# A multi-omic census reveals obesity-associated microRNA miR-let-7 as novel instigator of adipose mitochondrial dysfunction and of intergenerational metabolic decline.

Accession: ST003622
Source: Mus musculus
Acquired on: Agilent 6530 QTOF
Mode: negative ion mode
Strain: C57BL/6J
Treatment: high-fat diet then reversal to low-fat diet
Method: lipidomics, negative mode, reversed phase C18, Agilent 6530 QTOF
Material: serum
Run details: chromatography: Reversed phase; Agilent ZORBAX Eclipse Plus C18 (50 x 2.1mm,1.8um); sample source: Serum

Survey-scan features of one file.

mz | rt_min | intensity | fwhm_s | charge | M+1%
477.391 | 6.83 | 1.3e3 | 12 | - | -
195.084 | 6.84 | 1.7e3 | 27 | - | -
221.002 | 6.84 | 1.5e3 | 14 | - | -
288.018 | 6.84 | 1.4e3 | 4 | - | -
202.030 | 6.84 | 1.2e3 | 4 | - | -
487.302 | 6.84 | 1.1e3 | 91 | - | -
430.156 | 6.85 | 1.4e3 | 47 | - | -
150.997 | 6.85 | 1.3e3 | 5 | - | -
197.963 | 6.85 | 1.3e3 | 7 | - | -
676.584 | 6.85 | 2.4e3 | 7 | - | -
181.069 | 6.85 | 1.8e3 | 13 | - | -
423.140 | 6.85 | 1.4e3 | 21 | - | -
638.571 | 6.86 | 1.6e3 | 8 | 1 | 47
375.178 | 6.86 | 1.4e3 | 20 | - | -
269.092 | 6.86 | 1.3e3 | 4 | - | -
358.997 | 6.87 | 1.7e3 | 23 | - | -
174.001 | 6.87 | 1.5e3 | 21 | - | -
160.060 | 6.87 | 1.2e3 | 12 | - | -
623.570 | 6.88 | 1.8e3 | 9 | 1 | 52
956.666 | 6.88 | 1.5e3 | 11 | - | -
269.244 | 6.88 | 1.3e3 | 17 | - | -
226.978 | 6.88 | 1.1e3 | 12 | - | -
695.534 | 6.89 | 3.0e3 | 10 | - | -
220.998 | 6.89 | 1.3e3 | 11 | - | -
197.961 | 6.89 | 1.2e3 | 15 | - | -
321.000 | 6.89 | 1.2e3 | 15 | - | -
311.168 | 6.90 | 1.4e3 | 14 | - | -
696.596 | 6.91 | 1.7e3 | 3 | - | -
253.032 | 6.92 | 1.5e3 | 10 | - | -
160.975 | 6.92 | 1.2e3 | 16 | - | -
203.029 | 6.92 | 1.2e3 | 3 | - | -
159.078 | 6.93 | 1.2e3 | 3 | - | -
240.976 | 6.94 | 1.2e3 | 7 | - | -
113.070 | 6.94 | 2.9e3 | 9 | - | -
309.176 | 6.94 | 1.8e3 | 3 | - | -
253.034 | 6.95 | 1.2e3 | 5 | - | -
941.688 | 6.96 | 2.6e3 | 9 | - | -
858.661 | 6.96 | 1.8e3 | 12 | - | -
233.027 | 6.96 | 1.4e3 | 10 | - | -
580.394 | 6.97 | 2.7e3 | 17 | 1 | 47
217.122 | 6.97 | 2.1e3 | 8 | - | -
155.027 | 6.97 | 1.2e3 | 5 | - | -
940.656 | 6.97 | 1.1e3 | 5 | - | -
223.139 | 6.98 | 1.8e3 | 5 | - | -
1006.681 | 6.98 | 1.4e3 | 8 | 1 | 60
311.171 | 6.98 | 1.3e3 | 4 | - | -
664.584 | 6.98 | 1.1e3 | 7 | 1 | 62
900.654 | 6.99 | 2.1e3 | 4 | - | -
906.665 | 6.99 | 1.7e3 | 10 | 1 | 51
1023.696 | 6.99 | 1.2e3 | 8 | - | -
910.657 | 6.99 | 2.0e3 | 7 | 1 | 65
841.634 | 6.99 | 1.8e3 | 6 | - | -
219.006 | 6.99 | 1.4e3 | 12 | - | -
862.621 | 6.99 | 1.3e3 | 5 | - | -
280.978 | 6.99 | 1.1e3 | 16 | - | -
1173.760 | 7.00 | 3.2e3 | 6 | 1 | 82
956.696 | 7.00 | 1.5e3 | 6 | 1 | 50
946.657 | 7.00 | 1.5e3 | 8 | - | -
850.650 | 7.01 | 1.3e3 | 11 | 1 | 67
423.145 | 7.01 | 1.3e3 | 10 | - | -
882.661 | 7.02 | 1.9e3 | 13 | 1 | 67
389.289 | 7.02 | 1.9e3 | 58 | - | -
901.677 | 7.02 | 1.5e3 | 8 | - | -
940.648 | 7.03 | 1.2e3 | 5 | - | -
867.649 | 7.04 | 1.8e3 | 8 | - | -
269.243 | 7.05 | 1.2e3 | 7 | - | -
885.685 | 7.05 | 1.2e3 | 13 | - | -
972.674 | 7.05 | 1.2e3 | 6 | - | -
937.689 | 7.05 | 1.1e3 | 8 | 1 | 62
297.242 | 7.05 | 1.1e3 | 9 | - | -
223.139 | 7.06 | 1.9e3 | 5 | - | -
754.574 | 7.06 | 1.7e3 | 8 | 1 | 57
936.674 | 7.06 | 1.7e3 | 7 | - | -
253.032 | 7.06 | 1.6e3 | 8 | - | -
725.535 | 7.07 | 1.4e3 | 7 | 1 | 46
225.016 | 7.07 | 1.2e3 | 7 | - | -
885.576 | 7.07 | 1.2e3 | 8 | - | -
813.662 | 7.08 | 1.4e3 | 8 | - | -
721.543 | 7.09 | 2.5e3 | 7 | - | -
195.083 | 7.09 | 1.2e3 | 8 | - | -
319.229 | 7.09 | 1.1e3 | 6 | - | -
884.578 | 7.09 | 2.0e3 | 9 | - | -
677.527 | 7.09 | 1.5e3 | 7 | - | -
160.973 | 7.09 | 1.3e3 | 9 | - | -
812.662 | 7.10 | 2.5e3 | 9 | - | -
860.580 | 7.10 | 2.1e3 | 7 | - | -
653.492 | 7.10 | 1.2e3 | 6 | - | -
179.058 | 7.10 | 1.2e3 | 5 | - | -
722.552 | 7.11 | 1.2e3 | 4 | - | -
113.070 | 7.12 | 2.7e3 | 2 | - | -
422.141 | 7.12 | 1.7e3 | 10 | - | -
794.612 | 7.12 | 1.6e3 | 12 | - | -
861.582 | 7.13 | 1.4e3 | 7 | - | -
409.402 | 7.13 | 1.2e3 | 21 | - | -
838.600 | 7.13 | 1.2e3 | 8 | - | -
101.001 | 7.14 | 2.0e3 | 23 | - | -
838.592 | 7.14 | 1.2e3 | 9 | - | -
795.614 | 7.14 | 1.1e3 | 11 | - | -
886.596 | 7.15 | 3.0e3 | 8 | 1 | 58
422.135 | 7.15 | 2.1e3 | 4 | - | -
828.591 | 7.15 | 1.9e3 | 6 | - | -
880.666 | 7.15 | 1.5e3 | 8 | 1 | 60
716.594 | 7.15 | 1.3e3 | 11 | - | -
269.247 | 7.15 | 1.2e3 | 6 | - | -
900.681 | 7.16 | 1.3e3 | 10 | - | -
684.613 | 7.16 | 1.2e3 | 9 | 1 | 53
862.595 | 7.17 | 3.0e3 | 8 | 1 | 59
311.169 | 7.17 | 1.3e3 | 9 | - | -
944.599 | 7.17 | 1.2e3 | 6 | - | -
707.564 | 7.17 | 1.2e3 | 7 | - | -
421.155 | 7.18 | 2.6e3 | 47 | - | -
792.859 | 7.18 | 1.5e3 | 8 | - | -
656.883 | 7.18 | 1.4e3 | 9 | - | -
965.998 | 7.18 | 1.3e3 | 61 | - | -
983.010 | 7.18 | 1.5e3 | 45 | - | -
423.139 | 7.18 | 1.3e3 | 6 | - | -
375.176 | 7.18 | 1.2e3 | 5 | - | -
409.308 | 7.19 | 1.5e3 | 129 | - | -
592.566 | 7.19 | 1.5e3 | 9 | 1 | 57
690.593 | 7.19 | 1.1e3 | 7 | - | -
655.579 | 7.20 | 2.4e3 | 5 | - | -
706.562 | 7.20 | 2.4e3 | 8 | - | -
1197.757 | 7.20 | 1.5e3 | 11 | 1 | 98
253.030 | 7.20 | 1.4e3 | 2 | - | -
444.981 | 7.20 | 1.2e3 | 25 | - | -
280.982 | 7.21 | 1.1e3 | 3 | - | -
321.001 | 7.22 | 1.4e3 | 19 | - | -
830.605 | 7.22 | 1.2e3 | 9 | - | -
233.029 | 7.23 | 1.9e3 | 48 | - | -
710.625 | 7.23 | 1.8e3 | 12 | 1 | 56
220.999 | 7.23 | 1.6e3 | 16 | - | -
700.592 | 7.23 | 1.1e3 | 8 | - | -
682.605 | 7.24 | 1.4e3 | 6 | - | -
806.602 | 7.25 | 2.8e3 | 15 | 1 | 57
203.027 | 7.25 | 1.5e3 | 38 | - | -
375.178 | 7.26 | 1.3e3 | 15 | - | -
423.140 | 7.26 | 1.2e3 | 2 | - | -
297.084 | 7.26 | 1.2e3 | 10 | - | -
572.431 | 7.27 | 1.8e3 | 6 | 1 | 45
335.033 | 7.27 | 1.5e3 | 23 | - | -
288.017 | 7.27 | 1.3e3 | 8 | - | -
440.998 | 7.27 | 1.2e3 | 24 | - | -
352.214 | 7.27 | 1.1e3 | 2 | - | -
101.004 | 7.28 | 1.8e3 | 4 | - | -
283.029 | 7.28 | 1.6e3 | 9 | - | -
113.070 | 7.28 | 3.0e3 | 11 | - | -
154.999 | 7.28 | 2.1e3 | 4 | - | -
682.594 | 7.28 | 1.9e3 | 7 | - | -
618.580 | 7.29 | 3.2e3 | 6 | 1 | 45
352.212 | 7.29 | 1.5e3 | 35 | - | -
849.660 | 7.29 | 1.2e3 | 7 | 1 | 58
378.097 | 7.29 | 1.1e3 | 8 | - | -
181.070 | 7.30 | 1.7e3 | 34 | - | -
916.706 | 7.30 | 1.5e3 | 8 | - | -
225.015 | 7.30 | 1.4e3 | 15 | - | -
202.032 | 7.30 | 1.3e3 | 10 | - | -
664.589 | 7.30 | 1.1e3 | 10 | - | -
1037.712 | 7.31 | 3.0e3 | 7 | - | -
1119.716 | 7.31 | 1.8e3 | 8 | 1 | 70
1201.719 | 7.31 | 1.2e3 | 8 | - | -
223.184 | 7.31 | 1.1e3 | 4 | - | -
403.004 | 7.33 | 1.4e3 | 35 | - | -
878.670 | 7.33 | 1.3e3 | 9 | 1 | 67
362.981 | 7.33 | 1.3e3 | 40 | - | -
269.245 | 7.33 | 1.3e3 | 7 | - | -
1031.696 | 7.33 | 1.1e3 | 10 | 1 | 70
1038.715 | 7.33 | 2.0e3 | 8 | - | -
269.088 | 7.33 | 1.7e3 | 13 | - | -
970.716 | 7.33 | 1.1e3 | 5 | 1 | 72
886.695 | 7.34 | 2.9e3 | 8 | 1 | 63
697.544 | 7.34 | 2.2e3 | 6 | 1 | 64
179.056 | 7.34 | 1.8e3 | 44 | - | -
942.686 | 7.34 | 1.7e3 | 10 | 1 | 51
253.031 | 7.34 | 1.4e3 | 7 | - | -
912.680 | 7.34 | 1.1e3 | 6 | - | -
319.229 | 7.34 | 1.1e3 | 34 | - | -
864.661 | 7.35 | 2.0e3 | 9 | 1 | 48
447.032 | 7.35 | 1.2e3 | 9 | - | -
482.152 | 7.35 | 1.1e3 | 13 | - | -
297.083 | 7.35 | 1.1e3 | 3 | - | -
217.121 | 7.37 | 2.4e3 | 10 | - | -
340.126 | 7.37 | 1.4e3 | 4 | - | -
150.998 | 7.39 | 1.6e3 | 32 | - | -
202.029 | 7.40 | 1.1e3 | 6 | - | -
101.001 | 7.41 | 2.1e3 | 11 | - | -
552.034 | 7.41 | 1.1e3 | 29 | - | -
311.167 | 7.42 | 1.5e3 | 31 | - | -
737.593 | 7.42 | 1.4e3 | 8 | 1 | 62
657.564 | 7.42 | 1.3e3 | 14 | - | -
983.003 | 7.42 | 1.2e3 | 10 | - | -
142.116 | 7.42 | 1.1e3 | 13 | - | -
403.119 | 7.42 | 1.1e3 | 26 | - | -
785.009 | 7.43 | 1.4e3 | 7 | - | -
375.183 | 7.43 | 1.3e3 | 4 | - | -
531.000 | 7.43 | 1.3e3 | 55 | - | -
983.012 | 7.43 | 1.2e3 | 4 | - | -
695.004 | 7.43 | 1.2e3 | 22 | - | -
321.004 | 7.45 | 1.2e3 | 11 | - | -
840.599 | 7.45 | 1.1e3 | 6 | - | -
397.225 | 7.46 | 1.4e3 | 78 | - | -
730.612 | 7.46 | 1.4e3 | 9 | - | -
449.004 | 7.46 | 1.3e3 | 9 | - | -
195.086 | 7.46 | 1.1e3 | 4 | - | -
155.001 | 7.47 | 2.2e3 | 23 | - | -
337.228 | 7.47 | 1.5e3 | 30 | - | -
234.974 | 7.47 | 1.2e3 | 9 | - | -
669.616 | 7.48 | 2.1e3 | 5 | - | -
223.140 | 7.48 | 2.0e3 | 11 | - | -
325.182 | 7.48 | 1.2e3 | 88 | - | -
353.203 | 7.49 | 1.9e3 | 265 | - | -
253.032 | 7.49 | 1.5e3 | 16 | - | -
297.082 | 7.49 | 1.3e3 | 15 | - | -
840.614 | 7.49 | 1.2e3 | 6 | 1 | 58
636.593 | 7.49 | 1.1e3 | 10 | - | -
723.565 | 7.50 | 2.6e3 | 7 | - | -
682.580 | 7.51 | 3.0e3 | 9 | 1 | 46
645.593 | 7.51 | 1.6e3 | 7 | - | -
482.152 | 7.51 | 1.4e3 | 7 | - | -
423.136 | 7.52 | 1.2e3 | 15 | - | -
734.626 | 7.52 | 1.5e3 | 6 | 1 | 60
382.014 | 7.52 | 1.2e3 | 5 | - | -
220.999 | 7.53 | 1.6e3 | 12 | - | -
159.077 | 7.53 | 1.4e3 | 11 | - | -
269.245 | 7.53 | 1.1e3 | 11 | - | -
155.026 | 7.54 | 1.2e3 | 4 | - | -
447.030 | 7.54 | 1.2e3 | 14 | - | -
113.070 | 7.55 | 2.8e3 | 8 | - | -
720.576 | 7.55 | 1.2e3 | 9 | 1 | 66
825.610 | 7.55 | 1.2e3 | 8 | - | -
340.124 | 7.56 | 1.8e3 | 23 | - | -
219.004 | 7.56 | 1.4e3 | 28 | - | -
606.581 | 7.56 | 1.3e3 | 6 | - | -
642.557 | 7.57 | 3.2e3 | 7 | 1 | 47
441.000 | 7.57 | 1.3e3 | 29 | - | -
651.601 | 7.57 | 1.1e3 | 9 | - | -
101.001 | 7.57 | 2.0e3 | 28 | - | -
754.653 | 7.57 | 1.8e3 | 7 | 1 | 55
784.656 | 7.57 | 1.3e3 | 8 | 1 | 60
696.616 | 7.57 | 1.2e3 | 5 | - | -
654.591 | 7.57 | 1.2e3 | 2 | - | -
530.464 | 7.58 | 1.8e3 | 22 | - | -
824.610 | 7.58 | 1.6e3 | 8 | - | -
155.004 | 7.59 | 2.0e3 | 7 | - | -
282.250 | 7.59 | 1.7e3 | 19 | - | -
444.984 | 7.59 | 1.2e3 | 18 | - | -
669.587 | 7.61 | 2.4e3 | 8 | - | -
670.578 | 7.62 | 1.7e3 | 7 | 1 | 34
203.023 | 7.62 | 1.4e3 | 5 | - | -
234.975 | 7.62 | 1.2e3 | 8 | - | -
423.418 | 7.62 | 2.0e3 | 9 | - | -
746.592 | 7.62 | 1.9e3 | 7 | 1 | 51
696.606 | 7.62 | 1.4e3 | 6 | - | -
892.683 | 7.63 | 2.5e3 | 7 | - | -
320.997 | 7.63 | 1.6e3 | 3 | - | -
530.996 | 7.63 | 1.3e3 | 12 | - | -
930.724 | 7.64 | 3.0e3 | 7 | 1 | 66
808.626 | 7.64 | 2.0e3 | 9 | 1 | 57
269.088 | 7.64 | 1.7e3 | 17 | - | -
869.664 | 7.64 | 1.6e3 | 7 | - | -
632.596 | 7.64 | 1.6e3 | 7 | 1 | 61
233.030 | 7.64 | 1.5e3 | 10 | - | -
375.178 | 7.64 | 1.2e3 | 15 | - | -
856.687 | 7.65 | 2.7e3 | 8 | 1 | 65
850.662 | 7.65 | 1.3e3 | 9 | - | -
195.081 | 7.65 | 1.2e3 | 6 | - | -
98.938 | 7.65 | 1.2e3 | 9 | - | -
423.144 | 7.66 | 1.1e3 | 6 | - | -
893.687 | 7.67 | 1.6e3 | 8 | - | -
253.029 | 7.67 | 1.2e3 | 8 | - | -
932.724 | 7.67 | 1.1e3 | 7 | - | -
972.668 | 7.68 | 1.8e3 | 7 | - | -
873.022 | 7.68 | 1.5e3 | 29 | - | -
181.070 | 7.68 | 1.2e3 | 18 | - | -
233.028 | 7.70 | 1.5e3 | 18 | - | -
792.860 | 7.70 | 1.3e3 | 14 | - | -
520.906 | 7.71 | 1.3e3 | 19 | - | -
240.977 | 7.71 | 1.1e3 | 20 | - | -
668.598 | 7.72 | 2.1e3 | 6 | - | -
202.031 | 7.72 | 1.5e3 | 15 | - | -
376.100 | 7.73 | 2.1e3 | 18 | - | -
98.940 | 7.73 | 1.3e3 | 12 | - | -
197.962 | 7.74 | 1.4e3 | 18 | - | -
225.009 | 7.74 | 1.3e3 | 3 | - | -
454.117 | 7.75 | 1.2e3 | 29 | - | -
197.964 | 7.75 | 1.1e3 | 4 | - | -
958.968 | 7.75 | 1.1e3 | 35 | - | -
796.629 | 7.76 | 1.8e3 | 9 | 1 | 50
288.014 | 7.76 | 1.5e3 | 3 | - | -
253.034 | 7.76 | 1.2e3 | 6 | - | -
669.602 | 7.76 | 1.1e3 | 8 | - | -
482.152 | 7.76 | 1.1e3 | 18 | - | -
744.627 | 7.76 | 1.7e3 | 10 | 1 | 75
220.999 | 7.76 | 1.5e3 | 7 | - | -
297.081 | 7.76 | 1.3e3 | 19 | - | -
285.180 | 7.77 | 2.3e3 | 96 | - | -
421.156 | 7.77 | 2.0e3 | 44 | - | -
822.646 | 7.77 | 1.4e3 | 8 | - | -
401.135 | 7.77 | 1.2e3 | 16 | - | -
718.611 | 7.78 | 1.7e3 | 10 | - | -
159.075 | 7.78 | 1.5e3 | 9 | - | -
367.356 | 7.78 | 1.2e3 | 30 | - | -
325.183 | 7.78 | 1.1e3 | 30 | - | -
709.650 | 7.79 | 3.2e3 | 8 | - | -
832.622 | 7.79 | 1.4e3 | 6 | 1 | 59
269.088 | 7.79 | 1.4e3 | 3 | - | -
485.005 | 7.79 | 1.1e3 | 28 | - | -
715.622 | 7.80 | 1.7e3 | 9 | - | -
197.051 | 7.81 | 1.6e3 | 4 | - | -
766.617 | 7.81 | 2.9e3 | 7 | 1 | 53
225.017 | 7.81 | 1.5e3 | 3 | - | -
746.624 | 7.81 | 1.2e3 | 5 | - | -
423.143 | 7.81 | 1.2e3 | 6 | - | -
1010.758 | 7.82 | 3.1e3 | 7 | 1 | 75
337.228 | 7.82 | 1.6e3 | 35 | - | -
203.027 | 7.82 | 1.5e3 | 4 | - | -
282.253 | 7.82 | 1.4e3 | 6 | - | -
650.608 | 7.82 | 1.1e3 | 7 | - | -
307.023 | 7.82 | 1.1e3 | 14 | - | -
311.166 | 7.83 | 1.5e3 | 16 | - | -
742.647 | 7.83 | 1.3e3 | 11 | - | -
241.214 | 7.83 | 1.3e3 | 22 | - | -
363.248 | 7.83 | 1.1e3 | 19 | - | -
319.229 | 7.84 | 1.1e3 | 12 | - | -
155.000 | 7.85 | 2.3e3 | 8 | - | -
253.031 | 7.85 | 1.5e3 | 21 | - | -
241.216 | 7.85 | 1.4e3 | 31 | - | -
155.028 | 7.85 | 1.2e3 | 4 | - | -
269.245 | 7.86 | 1.4e3 | 17 | - | -
375.180 | 7.86 | 1.2e3 | 15 | - | -
738.657 | 7.86 | 2.7e3 | 11 | - | -
309.175 | 7.86 | 2.3e3 | 10 | - | -
223.140 | 7.86 | 2.2e3 | 16 | - | -
834.637 | 7.87 | 1.2e3 | 6 | 1 | 58
1173.852 | 7.88 | 1.7e3 | 5 | 1 | 76
227.200 | 7.88 | 1.5e3 | 43 | - | -
282.249 | 7.88 | 1.4e3 | 7 | - | -
656.877 | 7.88 | 1.3e3 | 9 | - | -
234.974 | 7.90 | 1.2e3 | 7 | - | -
739.662 | 7.90 | 1.2e3 | 12 | - | -
240.978 | 7.91 | 1.1e3 | 9 | - | -
768.651 | 7.93 | 1.1e3 | 14 | 1 | 52
301.008 | 7.94 | 1.1e3 | 11 | - | -
440.996 | 7.95 | 1.1e3 | 10 | - | -
226.980 | 7.95 | 1.1e3 | 26 | - | -
285.181 | 7.96 | 2.4e3 | 24 | - | -
155.029 | 7.96 | 1.4e3 | 2 | - | -
686.594 | 7.96 | 2.2e3 | 7 | - | -
217.121 | 7.98 | 2.5e3 | 15 | - | -
209.005 | 7.98 | 2.1e3 | 5 | - | -
489.281 | 8.00 | 1.8e3 | 31 | - | -
269.089 | 8.00 | 1.5e3 | 9 | - | -
448.999 | 8.00 | 1.6e3 | 77 | - | -
150.997 | 8.00 | 1.2e3 | 19 | - | -
299.144 | 8.00 | 1.2e3 | 5 | - | -
202.028 | 8.01 | 1.3e3 | 13 | - | -
309.173 | 8.02 | 2.5e3 | 102 | - | -
203.026 | 8.03 | 1.4e3 | 11 | - | -
765.626 | 8.03 | 1.2e3 | 8 | 1 | 67
171.097 | 8.04 | 1.1e3 | 7 | - | -
366.998 | 8.05 | 1.2e3 | 5 | - | -
423.143 | 8.05 | 1.2e3 | 8 | - | -
155.028 | 8.05 | 1.2e3 | 3 | - | -
447.026 | 8.05 | 1.1e3 | 8 | - | -
174.001 | 8.06 | 1.8e3 | 231 | - | -
234.976 | 8.07 | 1.2e3 | 21 | - | -
352.212 | 8.07 | 1.2e3 | 18 | - | -
415.302 | 8.08 | 1.4e3 | 8 | - | -
365.030 | 8.08 | 1.3e3 | 42 | - | -
423.135 | 8.08 | 1.1e3 | 11 | - | -
722.663 | 8.09 | 3.0e3 | 10 | 1 | 44
464.014 | 8.09 | 1.6e3 | 104 | - | -
101.000 | 8.10 | 1.9e3 | 16 | - | -
146.969 | 8.10 | 1.4e3 | 25 | - | -
203.026 | 8.11 | 1.5e3 | 10 | - | -
485.006 | 8.11 | 1.3e3 | 27 | - | -
422.133 | 8.12 | 2.4e3 | 57 | - | -
155.005 | 8.12 | 2.2e3 | 5 | - | -
358.997 | 8.12 | 1.9e3 | 15 | - | -
233.028 | 8.12 | 1.4e3 | 7 | - | -
482.147 | 8.12 | 1.3e3 | 4 | - | -
664.622 | 8.13 | 2.2e3 | 9 | - | -
730.635 | 8.13 | 1.9e3 | 9 | 1 | 41
792.860 | 8.13 | 1.2e3 | 23 | - | -
695.002 | 8.14 | 1.9e3 | 29 | - | -
335.033 | 8.14 | 1.7e3 | 63 | - | -
786.669 | 8.14 | 1.2e3 | 7 | 1 | 53
283.031 | 8.15 | 2.4e3 | 62 | - | -
710.642 | 8.15 | 1.9e3 | 9 | - | -
762.622 | 8.15 | 1.6e3 | 9 | - | -
756.666 | 8.15 | 1.6e3 | 9 | 1 | 57
489.277 | 8.15 | 1.5e3 | 3 | - | -
729.636 | 8.15 | 3.2e3 | 9 | - | -
698.626 | 8.15 | 2.3e3 | 5 | - | -
422.137 | 8.15 | 1.7e3 | 3 | - | -
826.622 | 8.15 | 1.5e3 | 8 | 1 | 67
365.023 | 8.15 | 1.3e3 | 4 | - | -
711.631 | 8.16 | 1.5e3 | 9 | - | -
225.022 | 8.16 | 1.4e3 | 3 | - | -
375.175 | 8.16 | 1.3e3 | 12 | - | -
101.018 | 8.17 | 1.4e3 | 6 | - | -
